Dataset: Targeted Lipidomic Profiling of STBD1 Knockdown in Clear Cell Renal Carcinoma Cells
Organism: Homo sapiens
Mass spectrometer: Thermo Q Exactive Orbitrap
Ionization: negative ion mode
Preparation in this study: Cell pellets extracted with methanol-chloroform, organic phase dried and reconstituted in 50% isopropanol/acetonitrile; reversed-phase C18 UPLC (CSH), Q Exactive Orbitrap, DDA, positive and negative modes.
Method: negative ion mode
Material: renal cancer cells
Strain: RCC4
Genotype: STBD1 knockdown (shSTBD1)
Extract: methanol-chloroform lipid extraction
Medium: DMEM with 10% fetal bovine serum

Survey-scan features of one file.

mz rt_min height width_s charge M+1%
820.5715 6.24 7.0e4 11 1 53
862.5817 6.24 1.9e4 17 - -
836.5659 6.24 1.7e4 17 1 76
888.5582 6.24 1.3e4 6 - -
780.5190 6.27 2.5e4 11 - -
537.9012 6.27 1.7e4 30 - -
818.5557 6.29 1.4e4 24 - -
764.5240 6.29 1.4e4 8 - -
896.5456 6.29 1.3e4 6 - -
1370.7808 6.32 2.9e4 6 1 52
846.5867 6.32 2.3e4 14 1 59
855.5038 6.37 4.2e4 8 1 45
611.4090 6.37 1.9e4 6 - -
693.4715 6.40 3.3e4 16 - -
243.9530 6.43 4.9e4 143 - -
1167.7019 6.43 2.0e4 6 - -
844.5713 6.43 1.8e4 51 - -
861.4906 6.45 4.9e4 21 1 52
869.5335 6.45 2.5e4 25 - -
797.5176 6.45 1.9e4 13 - -
997.4650 6.45 1.8e4 11 - -
881.5191 6.48 1.7e5 9 1 57
929.4787 6.48 2.9e4 19 1 51
758.5343 6.48 2.8e4 16 - -
949.5090 6.48 2.8e4 6 1 52
877.4772 6.53 3.7e4 19 1 57
945.4644 6.53 2.4e4 19 - -
756.5189 6.53 1.9e4 24 - -
255.1239 6.53 1.5e4 42 - -
240.9286 6.53 1.5e4 81 - -
206.0820 6.53 1.3e4 16 - -
1023.4805 6.56 6.6e4 19 - -
1091.4680 6.56 4.4e4 19 - -
1558.7479 6.56 4.2e4 8 1 107
918.4355 6.56 2.2e4 21 - -
355.1583 6.56 1.9e4 24 - -
939.4751 6.56 1.7e4 8 - -
220.8771 6.56 1.6e4 19 - -
289.8857 6.56 1.5e4 54 - -
719.4873 6.58 1.7e5 16 1 47
1490.7600 6.58 1.1e5 8 1 74
955.4933 6.58 1.1e5 21 1 51
1235.9918 6.58 3.8e4 21 - -
1017.4623 6.58 2.2e4 13 - -
1234.1349 6.58 1.8e4 19 - -
367.9069 6.58 1.7e4 16 - -
421.2276 6.58 1.7e4 19 - -
443.3016 6.58 1.6e4 11 - -
895.5487 6.58 1.6e4 15 - -
239.1650 6.58 1.4e4 27 - -
738.5090 6.58 1.3e4 6 - -
412.1928 6.58 1.3e4 13 - -
1040.6383 6.61 5.7e4 6 1 44
227.0922 6.61 1.9e4 52 - -
949.4711 6.61 1.6e4 16 - -
474.3101 6.61 1.6e4 26 - -
879.4771 6.61 1.6e4 15 - -
1227.4418 6.61 1.5e4 6 - -
1265.9800 6.61 1.3e4 8 - -
907.5347 6.64 2.7e4 10 - -
761.5459 6.64 2.6e4 7 - -
946.4670 6.64 1.8e4 18 - -
208.0976 6.64 1.3e4 18 - -
1081.4391 6.64 1.2e4 15 - -
652.4566 6.66 5.9e4 12 1 42
678.4721 6.66 4.4e4 13 1 54
1204.6165 6.66 3.3e4 6 - -
1277.6504 6.66 3.1e4 6 - -
1024.4845 6.66 3.0e4 21 - -
1413.6271 6.66 2.1e4 6 - -
373.2234 6.66 1.8e4 21 - -
1287.6807 6.69 1.5e5 8 1 68
1355.6679 6.69 7.8e4 6 - -
1209.6673 6.69 5.1e4 6 1 45
1423.6575 6.69 3.8e4 8 - -
248.9867 6.69 2.6e4 21 - -
1357.6747 6.69 2.3e4 6 - -
493.2427 6.69 1.6e4 21 - -
1149.4267 6.69 1.3e4 13 - -
409.3116 6.72 6.9e4 8 - -
1159.4544 6.72 1.9e4 23 1 100
213.0149 6.72 1.8e4 23 - -
232.9146 6.72 1.3e4 24 - -
764.5232 6.75 1.6e4 36 - -
863.5037 6.75 1.6e4 39 - -
458.8896 6.75 1.2e4 20 - -
898.5627 6.75 1.2e4 11 - -
795.5186 6.77 1.1e5 21 1 58
1066.6539 6.77 7.0e4 8 1 62
845.5341 6.77 4.0e4 20 - -
1092.4703 6.77 2.0e4 18 - -
446.3769 6.80 3.9e4 6 - -
536.8847 6.80 2.0e4 26 - -
248.9836 6.80 1.8e4 15 - -
566.9019 6.80 1.6e4 31 - -
312.8852 6.80 1.3e4 20 - -
881.5191 6.83 1.6e5 8 1 62
787.5226 6.83 1.4e5 10 1 40
855.5099 6.83 8.3e4 10 1 33
923.4985 6.83 4.5e4 10 1 45
734.4762 6.83 3.7e4 6 1 50
709.5064 6.83 3.3e4 8 - -
777.4939 6.83 2.0e4 8 1 56
315.8336 6.83 1.9e4 57 - -
786.8435 6.83 1.5e4 24 - -
878.5855 6.85 9.0e4 8 1 55
659.5140 6.85 3.4e4 12 1 51
991.4849 6.85 2.8e4 8 - -
813.4919 6.85 2.6e4 24 1 59
632.3914 6.85 2.4e4 6 - -
640.8397 6.85 2.4e4 33 - -
781.4878 6.85 2.3e4 6 1 57
590.4195 6.85 1.6e4 11 - -
511.8529 6.85 1.5e4 21 - -
704.8143 6.85 1.4e4 13 - -
289.1295 6.85 1.3e4 21 - -
913.4693 6.85 1.3e4 6 - -
564.4039 6.88 1.3e5 10 1 31
946.5730 6.88 2.8e4 6 - -
846.5370 6.88 2.0e4 28 - -
1059.4728 6.88 1.9e4 6 - -
822.5355 6.91 1.5e5 18 1 33
890.5216 6.91 2.6e4 15 - -
957.5026 6.91 2.3e4 26 1 73
820.5681 6.91 2.1e4 6 - -
848.6028 6.91 1.6e4 13 - -
708.8268 6.91 1.5e4 23 - -
975.5224 6.94 4.8e4 8 - -
1043.5110 6.94 2.6e4 8 - -
1424.7894 6.96 5.3e4 6 1 99
502.1383 6.96 1.4e4 65 - -
790.4858 6.99 1.8e5 10 1 38
807.5030 6.99 1.7e5 15 1 51
794.5558 6.99 3.6e4 8 1 54
662.4763 6.99 3.3e4 10 - -
254.9168 6.99 1.5e4 34 - -
474.2862 6.99 1.4e4 24 - -
858.4734 7.02 8.8e4 10 1 50
926.4610 7.02 7.1e4 8 1 29
806.4976 7.02 4.0e4 8 - -
803.5091 7.02 3.5e4 10 - -
994.4477 7.02 3.4e4 12 - -
712.4695 7.02 2.9e4 10 1 37
735.5218 7.02 2.9e4 10 - -
848.4441 7.02 2.6e4 12 - -
780.4568 7.02 2.6e4 13 - -
875.4938 7.02 2.3e4 15 - -
871.4966 7.02 2.2e4 8 - -
916.4323 7.02 2.0e4 8 - -
920.4433 7.02 1.4e4 8 - -
840.5076 7.02 1.3e4 23 - -
881.5247 7.05 1.2e5 10 - -
641.4293 7.05 6.6e4 8 - -
685.5290 7.05 5.5e4 10 1 34
411.2207 7.05 4.7e4 8 - -
949.5129 7.05 4.6e4 10 1 63
325.8623 7.05 2.2e4 24 - -
939.4836 7.05 2.1e4 8 - -
272.2313 7.05 1.5e4 24 - -
327.2179 7.05 1.5e4 23 - -
543.4382 7.07 1.7e5 8 1 50
904.6005 7.07 1.2e5 7 1 42
640.4250 7.07 9.4e4 7 - -
848.5451 7.07 8.0e4 16 1 49
519.4200 7.07 7.7e4 7 - -
1221.7076 7.07 6.8e4 7 - -
562.3663 7.07 4.3e4 7 - -
1017.5002 7.07 3.3e4 8 - -
437.2367 7.07 2.9e4 6 - -
898.5608 7.07 2.4e4 8 - -
211.0973 7.07 2.2e4 73 - -
1357.6837 7.07 2.1e4 7 - -
306.9378 7.07 2.1e4 62 - -
283.1705 7.07 2.1e4 54 - -
283.2280 7.07 1.6e4 33 - -
925.5068 7.10 8.8e4 8 1 59
993.4930 7.10 6.1e4 8 - -
839.5057 7.10 3.2e4 24 - -
279.8568 7.10 2.2e4 62 - -
1062.4337 7.10 1.7e4 13 - -
858.5906 7.10 1.4e4 7 - -
317.8306 7.10 1.3e4 31 - -
901.5073 7.13 5.8e4 16 1 55
733.5020 7.13 3.6e4 8 - -
760.5497 7.13 3.4e4 10 - -
832.5139 7.15 7.3e4 15 - -
758.5398 7.15 2.9e4 15 - -
256.8655 7.15 1.5e4 20 - -
754.5020 7.15 1.3e4 6 - -
816.5015 7.18 1.3e5 15 1 48
952.4755 7.18 3.4e4 18 - -
734.4776 7.18 3.0e4 6 - -
969.4973 7.18 2.8e4 15 - -
885.4943 7.18 2.8e4 18 - -
751.5226 7.18 2.4e4 13 - -
229.1080 7.18 1.9e4 54 - -
219.0872 7.18 1.9e4 15 - -
227.1649 7.18 1.6e4 39 - -
471.3330 7.18 1.5e4 95 - -
303.1451 7.18 1.5e4 41 - -
208.0976 7.18 1.3e4 41 - -
512.1672 7.18 1.3e4 36 - -
1087.4969 7.21 1.3e5 10 1 68
797.5344 7.21 8.7e4 41 - -
941.4926 7.21 8.7e4 8 1 39
1155.4841 7.21 8.0e4 8 1 52
1009.4792 7.21 7.8e4 6 - -
1131.1276 7.21 5.6e4 11 - -
1223.4704 7.21 4.8e4 10 - -
1013.4916 7.21 4.6e4 6 - -
918.5480 7.21 4.1e4 8 - -
1081.4775 7.21 4.0e4 8 - -
1077.4658 7.21 3.6e4 8 1 81
968.5101 7.21 3.5e4 8 - -
1145.4539 7.21 3.3e4 11 - -
238.8915 7.21 3.2e4 16 - -
738.4843 7.21 3.1e4 11 - -
1118.4251 7.21 2.7e4 10 - -
1011.4805 7.21 2.4e4 12 - -
865.5188 7.21 1.9e4 28 - -
1004.4926 7.21 1.8e4 8 - -
474.2860 7.21 1.6e4 18 - -
385.9392 7.21 1.4e4 28 - -
219.8783 7.21 1.3e4 46 - -
798.5327 7.24 1.3e5 16 1 42
542.4349 7.24 7.9e4 7 - -
552.4637 7.24 7.8e4 6 - -
732.4828 7.24 5.4e4 16 - -
693.4715 7.24 4.4e4 5 - -
866.5189 7.24 3.3e4 13 - -
1165.7211 7.24 3.3e4 6 - -
215.8682 7.24 2.8e4 36 - -
222.8779 7.24 2.1e4 34 - -
341.2699 7.24 2.0e4 64 - -
255.1241 7.24 2.0e4 8 - -
229.1807 7.24 1.9e4 50 - -
1129.6738 7.24 1.9e4 10 - -
724.8730 7.24 1.8e4 62 - -
874.4602 7.24 1.6e4 10 - -
212.9105 7.24 1.6e4 13 - -
806.4722 7.24 1.6e4 16 - -
226.9622 7.24 1.5e4 26 - -
1037.4902 7.24 1.5e4 10 - -
249.9642 7.24 1.5e4 28 - -
244.8974 7.24 1.2e4 18 - -
759.5194 7.26 1.1e5 12 1 46
884.4908 7.26 6.4e4 16 - -
977.5373 7.26 6.4e4 8 - -
709.5040 7.26 3.5e4 6 - -
1045.5245 7.26 3.4e4 10 - -
248.9846 7.26 2.8e4 28 - -
230.9556 7.26 2.3e4 31 - -
953.4806 7.26 2.1e4 18 - -
1020.4629 7.26 1.9e4 18 - -
1105.4735 7.26 1.8e4 15 - -
214.1445 7.26 1.8e4 31 - -
485.3486 7.26 1.7e4 72 - -
780.5178 7.26 1.5e4 15 - -
942.4491 7.26 1.5e4 15 - -
875.4614 7.26 1.5e4 15 - -
289.1293 7.26 1.3e4 23 - -
784.5198 7.29 1.0e5 6 1 54
733.5241 7.29 7.4e4 8 - -
830.5110 7.29 7.0e4 8 1 57
789.5379 7.29 4.6e4 8 1 51
671.5303 7.29 1.9e4 6 - -
240.9285 7.29 1.9e4 21 - -
634.4459 7.29 1.9e4 6 - -
431.2594 7.29 1.8e4 18 - -
512.8786 7.29 1.5e4 13 - -
433.8751 7.29 1.4e4 13 - -
874.5605 7.32 5.0e4 15 - -
782.4980 7.32 2.2e4 10 - -
257.8192 7.32 1.9e4 75 - -
200.8583 7.32 1.4e4 13 - -
432.8657 7.32 1.3e4 8 - -
760.4912 7.34 5.7e4 8 1 48
1119.7135 7.34 4.7e4 6 1 75
248.9866 7.34 3.8e4 23 - -
875.4187 7.34 2.1e4 6 - -
207.1386 7.34 1.8e4 20 - -
758.4985 7.37 7.1e4 21 - -
861.5417 7.37 6.8e4 8 - -
719.4875 7.37 6.7e4 12 1 43
1063.4973 7.37 1.6e4 6 - -
733.4872 7.37 1.4e4 10 - -
776.5368 7.40 6.6e4 19 1 23
660.4616 7.40 4.6e4 11 1 44
995.5110 7.40 2.9e4 20 - -
267.8481 7.40 1.6e4 12 - -
843.5198 7.43 3.2e4 21 1 45
1046.4800 7.43 1.9e4 7 - -
714.8438 7.43 1.6e4 52 - -
979.4963 7.43 1.4e4 7 - -
764.4982 7.43 1.4e4 8 - -
498.9149 7.43 1.3e4 23 - -
782.6387 7.43 1.3e4 7 - -
537.9010 7.43 1.3e4 8 - -
400.9092 7.43 1.3e4 16 - -
769.5029 7.45 5.1e4 8 1 55
536.8844 7.45 1.7e4 24 - -
644.8511 7.45 1.5e4 24 - -
810.5360 7.48 8.7e4 6 1 38
856.5244 7.48 6.0e4 6 - -
900.5762 7.48 2.7e4 13 1 75
673.5302 7.48 2.2e4 8 - -
269.1552 7.48 1.9e4 29 - -
776.4686 7.48 1.4e4 6 - -
745.5043 7.51 8.5e4 16 1 65
892.6008 7.51 6.2e4 6 1 41
952.5242 7.51 5.5e4 8 - -
1019.5105 7.51 5.2e4 10 - -
869.5296 7.51 4.6e4 16 1 41
1219.5433 7.51 3.9e4 8 - -
937.5163 7.51 3.5e4 11 - -
710.4773 7.51 3.3e4 10 - -
1087.4955 7.51 3.2e4 5 - -
748.5693 7.51 1.9e4 23 - -
859.4949 7.51 1.8e4 16 - -
1025.4951 7.51 1.8e4 10 - -
220.8772 7.51 1.7e4 18 - -
209.0818 7.51 1.6e4 31 - -
780.4805 7.51 1.5e4 13 - -
580.8665 7.51 1.3e4 21 - -
251.0923 7.51 1.3e4 19 - -
827.5564 7.53 1.4e5 8 - -
964.5374 7.53 1.4e5 6 1 49
1032.5241 7.53 8.8e4 6 1 53
1100.5115 7.53 4.7e4 6 - -
889.5214 7.53 4.4e4 14 1 61
958.5160 7.53 3.7e4 11 - -
789.4901 7.53 3.2e4 20 - -
886.5191 7.53 2.7e4 6 - -
957.5061 7.53 2.5e4 11 - -
1005.5069 7.53 2.2e4 19 - -
734.4786 7.53 2.2e4 6 - -
327.2178 7.53 1.8e4 23 - -
795.5187 7.56 1.0e5 10 1 53
927.5229 7.56 5.1e4 21 1 68
848.5513 7.56 4.2e4 6 - -
1271.7485 7.56 2.1e4 10 1 85
217.8652 7.56 2.0e4 52 - -
207.0662 7.56 1.8e4 24 - -
398.8867 7.56 1.5e4 23 - -
857.4781 7.56 1.4e4 13 - -
1094.4897 7.56 1.3e4 11 - -
804.5029 7.59 3.1e4 8 - -
718.8556 7.59 2.2e4 6 - -
813.4923 7.59 1.8e4 18 - -
568.8401 7.59 1.4e4 18 - -
736.5178 7.61 1.5e5 12 1 41
784.5139 7.61 8.0e4 26 1 49
424.3799 7.61 4.0e4 8 - -
233.1029 7.61 2.5e4 94 - -
243.1237 7.61 1.4e4 31 - -
285.9089 7.61 1.3e4 13 - -
960.5199 7.64 8.4e4 13 1 67
883.4942 7.64 8.0e4 24 1 60
547.5080 7.64 6.6e4 6 1 47
1028.5077 7.64 5.1e4 10 1 62
951.4811 7.64 4.2e4 8 - -
1096.4945 7.64 3.6e4 8 - -
1189.7561 7.64 2.8e4 6 1 75
882.5033 7.64 2.8e4 11 - -
935.5665 7.64 2.4e4 6 - -
257.1395 7.64 1.8e4 62 - -
387.2391 7.64 1.7e4 23 - -
275.8797 7.64 1.7e4 26 - -
214.1446 7.64 1.3e4 16 - -
815.5063 7.67 1.6e5 16 1 62
953.5368 7.67 1.2e5 10 1 54
1021.5251 7.67 8.1e4 10 - -
537.4786 7.67 7.2e4 5 - -
686.4769 7.67 5.7e4 16 1 49
1089.5138 7.67 4.4e4 10 - -
1019.4692 7.67 3.6e4 8 1 58
598.5059 7.67 3.1e4 6 - -
939.5238 7.67 3.1e4 13 - -
780.5761 7.67 3.0e4 8 - -
814.5164 7.67 2.8e4 10 - -
915.5258 7.67 2.8e4 8 - -
210.9493 7.67 2.6e4 28 - -
213.1493 7.67 2.3e4 11 - -
231.8710 7.67 2.1e4 23 - -
846.4366 7.67 1.8e4 13 - -
1265.9794 7.67 1.7e4 21 - -
953.4903 7.67 1.6e4 11 - -
1164.4817 7.67 1.5e4 7 - -
309.2074 7.67 1.4e4 31 - -
212.9105 7.67 1.4e4 16 - -
457.3172 7.67 1.3e4 15 - -
926.5914 7.67 1.3e4 11 - -
1382.8160 7.70 1.7e5 8 1 58
877.5811 7.70 2.8e4 11 - -
1157.4989 7.70 2.5e4 7 - -
759.5663 7.70 2.0e4 8 - -
386.8624 7.70 1.6e4 11 - -
207.1387 7.70 1.5e4 10 - -
771.5187 7.73 8.6e4 11 1 72
776.5343 7.73 6.4e4 5 - -
